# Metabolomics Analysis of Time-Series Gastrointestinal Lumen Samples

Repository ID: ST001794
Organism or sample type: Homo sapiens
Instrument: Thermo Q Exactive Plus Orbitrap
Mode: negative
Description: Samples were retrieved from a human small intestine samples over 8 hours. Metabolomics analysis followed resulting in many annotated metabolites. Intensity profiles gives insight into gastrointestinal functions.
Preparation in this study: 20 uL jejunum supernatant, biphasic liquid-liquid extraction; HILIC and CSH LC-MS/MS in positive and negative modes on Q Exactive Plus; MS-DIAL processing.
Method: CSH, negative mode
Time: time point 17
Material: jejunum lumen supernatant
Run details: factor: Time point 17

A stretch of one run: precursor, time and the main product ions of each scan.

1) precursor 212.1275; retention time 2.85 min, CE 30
92.0489 (352), 134.0265 (58), 136.0420 (203), 140.9999 (338), 146.0958 (497), 148.1115 (999), 156.0108 (216)

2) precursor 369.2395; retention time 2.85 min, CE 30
98.9703 (806), 109.0533 (68), 201.1036 (71), 254.2198 (81), 269.2471 (999), 271.2532 (87)

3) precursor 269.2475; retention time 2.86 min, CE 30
197.7328 (11), 269.2475 (999)

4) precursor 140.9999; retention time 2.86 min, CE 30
72.0314 (855), 74.3235 (804), 116.5130 (999), 118.5175 (755), 125.7266 (885)

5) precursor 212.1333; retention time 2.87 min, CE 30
92.0489 (327), 134.0264 (72), 136.0420 (211), 140.9999 (326), 146.0958 (507), 148.1115 (999), 156.0107 (213)

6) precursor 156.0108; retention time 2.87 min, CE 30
78.9716 (13), 79.9794 (37), 92.0490 (474), 156.0108 (999)

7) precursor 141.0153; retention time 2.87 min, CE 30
71.0494 (999), 75.4796 (986)

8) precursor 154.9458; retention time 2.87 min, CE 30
72.9913 (9), 154.9457 (999)

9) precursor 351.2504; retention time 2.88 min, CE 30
197.8629 (73), 255.2335 (35), 269.2476 (999), 269.2802 (37), 351.2507 (182)

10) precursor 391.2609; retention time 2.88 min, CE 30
129.8399 (116), 184.8199 (98), 303.7262 (104), 331.2669 (999)

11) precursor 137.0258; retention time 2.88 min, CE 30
76.9684 (239), 86.6683 (58), 90.2966 (63), 94.9789 (999), 125.6049 (67), 131.3893 (66)

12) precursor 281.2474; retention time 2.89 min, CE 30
200.5623 (10), 281.2475 (999)
